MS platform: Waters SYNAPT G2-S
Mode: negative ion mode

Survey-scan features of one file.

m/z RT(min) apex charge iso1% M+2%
705.505 9.10 3.7e2 - - -
970.505 9.12 5.8e2 - - -
311.223 9.12 5.1e2 - - -
477.261 9.12 4.8e2 - - -
865.438 9.14 1.1e3 - - -
561.144 9.14 9.2e2 - - -
749.532 9.14 6.6e2 - - -
830.494 9.14 6.0e2 - - -
491.276 9.14 5.1e2 - - -
847.526 9.14 4.9e2 - - -
707.487 9.14 3.6e2 - - -
904.522 9.15 9.2e2 1 51 -
871.560 9.15 8.4e2 - - -
878.508 9.15 7.6e2 - - -
832.518 9.15 6.9e2 - - -
928.524 9.15 6.3e2 - - -
817.531 9.15 4.4e2 - - -
594.304 9.15 4.3e2 - - -
506.289 9.15 3.7e2 - - -
702.354 9.15 3.7e2 - - -
551.260 9.18 2.7e3 - - -
361.166 9.18 1.4e3 - - -
426.160 9.18 1.1e3 - - -
811.542 9.18 7.8e2 - - -
939.503 9.18 6.0e2 - - -
699.332 9.18 3.1e2 - - -
281.248 9.20 2.3e3 1 19 -
409.112 9.20 2.0e3 1 30 -
577.276 9.20 1.4e3 - - -
566.247 9.20 1.0e3 - - -
391.125 9.20 7.7e2 - - -
520.303 9.20 6.8e2 - - -
783.495 9.20 6.7e2 - - -
777.545 9.20 6.5e2 - - -
605.387 9.20 6.2e2 - - -
828.420 9.20 5.4e2 - - -
737.352 9.20 4.8e2 - - -
367.216 9.22 2.2e3 - - -
431.117 9.22 8.9e2 - - -
788.544 9.22 6.6e2 - - -
309.207 9.22 5.8e2 - - -
943.477 9.22 5.4e2 - - -
968.486 9.22 4.4e2 - - -
952.584 9.22 3.4e2 - - -
261.186 9.23 2.0e3 - - -
1048.759 9.23 6.4e2 - - -
883.446 9.23 4.6e2 - - -
843.412 9.25 1.5e3 1 48 -
1072.758 9.25 6.8e2 1 77 -
827.417 9.25 6.7e2 - - -
738.506 9.25 6.0e2 - - -
950.529 9.25 5.0e2 - - -
801.401 9.25 4.2e2 - - -
638.275 9.25 3.8e2 - - -
524.301 9.27 9.1e2 - - -
393.171 9.27 8.4e2 - - -
467.276 9.27 7.8e2 - - -
953.535 9.27 7.0e2 - - -
849.547 9.27 6.7e2 1 62 -
183.012 9.27 5.5e2 - - -
663.479 9.27 4.5e2 - - -
637.272 9.27 4.5e2 - - -
947.491 9.27 3.4e2 - - -
902.519 9.29 2.7e3 - - -
825.402 9.29 1.6e3 1 67 -
559.303 9.29 1.2e3 - - -
654.603 9.29 1.1e3 - - -
881.603 9.29 1.1e3 - - -
949.499 9.29 6.3e2 - - -
881.435 9.29 5.9e2 - - -
465.102 9.29 5.0e2 - - -
779.487 9.29 4.8e2 - - -
691.511 9.29 4.7e2 - - -
452.277 9.30 2.4e3 - - -
475.262 9.30 2.1e3 - - -
411.241 9.30 1.3e3 - - -
924.505 9.30 1.2e3 - - -
474.262 9.30 1.0e3 - - -
562.313 9.30 9.5e2 - - -
748.529 9.30 8.1e2 - - -
780.556 9.30 7.7e2 - - -
850.483 9.30 6.8e2 - - -
481.235 9.30 5.5e2 - - -
898.566 9.30 4.7e2 - - -
580.289 9.30 4.5e2 - - -
341.190 9.30 4.1e2 - - -
821.567 9.30 3.8e2 - - -
481.299 9.32 7.4e2 - - -
716.579 9.32 5.1e2 - - -
699.359 9.32 3.8e2 - - -
817.500 9.34 7.7e2 - - -
491.320 9.34 6.8e2 - - -
438.268 9.34 4.4e2 - - -
331.264 9.34 3.7e2 - - -
864.445 9.34 3.6e2 - - -
433.235 9.37 1.3e3 - - -
511.266 9.37 1.2e3 1 45 -
503.295 9.37 7.5e2 - - -
457.235 9.37 5.7e2 - - -
967.480 9.37 5.7e2 - - -
774.492 9.37 5.1e2 - - -
923.579 9.37 4.9e2 - - -
794.505 9.37 4.3e2 - - -
878.573 9.37 3.4e2 - - -
817.532 9.37 3.2e2 - - -
534.294 9.38 1.8e3 - - -
870.541 9.38 1.2e3 1 66 -
779.561 9.38 9.5e2 - - -
841.396 9.38 8.4e2 - - -
951.523 9.38 7.7e2 - - -
848.539 9.38 7.6e2 - - -
256.846 9.38 7.2e2 - - -
495.274 9.38 6.6e2 - - -
901.492 9.38 5.8e2 - - -
840.447 9.38 4.9e2 - - -
823.387 9.38 4.6e2 - - -
552.308 9.38 4.4e2 - - -
847.526 9.38 4.4e2 - - -
920.559 9.38 4.3e2 - - -
724.375 9.38 3.8e2 - - -
855.502 9.40 1.7e3 - - -
927.520 9.40 1.5e3 - - -
518.250 9.40 7.4e2 - - -
463.288 9.40 7.2e2 - - -
818.526 9.40 6.7e2 - - -
880.613 9.40 6.5e2 - - -
855.416 9.40 5.8e2 - - -
793.380 9.40 5.7e2 - - -
945.494 9.40 5.1e2 - - -
118.927 9.40 4.7e2 - - -
962.532 9.40 3.7e2 - - -
837.540 9.42 9.2e2 - - -
506.324 9.42 7.4e2 - - -
662.329 9.42 7.1e2 - - -
621.300 9.42 6.5e2 - - -
921.494 9.42 5.9e2 - - -
646.328 9.42 4.8e2 - - -
274.885 9.42 4.6e2 - - -
939.517 9.42 4.5e2 - - -
896.493 9.42 3.9e2 - - -
741.375 9.42 3.7e2 - - -
435.250 9.43 1.4e3 - - -
907.531 9.43 1.4e3 - - -
819.507 9.43 6.2e2 - - -
545.269 9.43 6.1e2 - - -
468.279 9.43 5.8e2 - - -
537.323 9.43 5.7e2 - - -
580.361 9.43 3.8e2 - - -
797.413 9.43 3.3e2 - - -
926.515 9.45 2.3e3 - - -
810.539 9.45 2.2e3 - - -
812.552 9.45 8.0e2 - - -
723.512 9.45 7.2e2 - - -
612.255 9.45 6.8e2 - - -
622.207 9.45 5.8e2 - - -
837.404 9.45 3.9e2 - - -
192.584 9.45 3.8e2 - - -
721.357 9.45 3.8e2 - - -
896.559 9.47 7.3e2 - - -
899.491 9.49 2.7e3 1 80 -
656.320 9.49 2.5e3 - - -
293.210 9.49 2.4e3 - - -
949.522 9.49 1.0e3 - - -
772.395 9.49 7.6e2 - - -
817.504 9.49 6.5e2 - - -
929.533 9.49 6.2e2 - - -
403.205 9.49 4.3e2 - - -
877.506 9.50 1.7e3 1 43 -
619.420 9.50 1.7e3 - - -
608.319 9.50 1.3e3 - - -
783.511 9.50 9.8e2 - - -
834.514 9.50 9.4e2 - - -
871.538 9.50 7.4e2 - - -
727.364 9.50 6.2e2 1 70 -
948.511 9.50 5.2e2 - - -
769.377 9.52 2.4e3 1 45 -
685.354 9.52 2.0e3 1 41 -
99.926 9.52 1.3e3 - - -
605.221 9.52 1.3e3 - - -
810.522 9.52 1.2e3 - - -
535.293 9.52 8.5e2 - - -
740.367 9.52 6.8e2 - - -
645.330 9.52 6.2e2 - - -
874.554 9.52 6.1e2 - - -
536.299 9.52 5.0e2 - - -
814.549 9.52 4.0e2 - - -
896.480 9.52 3.1e2 - - -
713.350 9.55 2.5e3 1 38 -
572.299 9.55 1.9e3 - - -
808.394 9.55 1.7e3 1 80 -
565.229 9.55 8.4e2 1 52 -
639.285 9.55 7.3e2 - - -
295.228 9.55 6.1e2 - - -
665.305 9.55 5.8e2 - - -
719.484 9.55 4.3e2 - - -
946.494 9.55 3.8e2 - - -
735.514 9.55 3.8e2 - - -
632.354 9.57 1.4e3 - - -
739.366 9.57 1.2e3 1 43 -
620.424 9.57 8.0e2 - - -
